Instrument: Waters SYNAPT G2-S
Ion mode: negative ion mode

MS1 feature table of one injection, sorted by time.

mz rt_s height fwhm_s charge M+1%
250.927 731 1.5e2 29 - -
153.958 731 1.4e2 20 - -
215.051 731 1.3e2 29 - -
662.333 734 3.8e2 15 - -
197.920 734 2.4e2 227 - -
267.099 734 1.8e2 76 - -
241.020 734 1.7e2 43 - -
311.108 734 1.6e2 23 - -
169.026 737 1.9e2 38 - -
237.986 737 1.8e2 26 - -
514.138 737 1.7e2 58 - -
223.975 737 1.6e2 29 - -
287.118 737 1.6e2 23 - -
353.035 737 1.6e2 52 - -
220.067 737 1.5e2 24 - -
423.007 737 1.4e2 52 - -
211.057 737 1.2e2 24 - -
269.040 740 2.6e2 32 - -
299.039 740 2.0e2 41 - -
282.150 740 2.0e2 61 - -
449.130 740 1.7e2 26 - -
160.954 743 2.2e2 206 - -
327.007 743 2.1e2 140 - -
298.849 743 1.6e2 23 - -
354.019 743 1.6e2 26 - -
167.968 746 2.2e2 23 - -
806.121 746 2.2e2 104 - -
286.040 746 1.9e2 29 - -
428.997 746 1.9e2 24 - -
503.136 746 1.6e2 61 - -
655.195 746 1.6e2 26 - -
250.967 746 1.5e2 32 - -
329.076 746 1.5e2 26 - -
400.979 746 1.4e2 44 - -
365.023 746 1.3e2 15 - -
843.353 749 3.0e2 14 - -
499.183 749 1.8e2 44 - -
219.023 749 1.8e2 50 - -
171.920 749 1.5e2 32 - -
265.909 749 1.2e2 52 - -
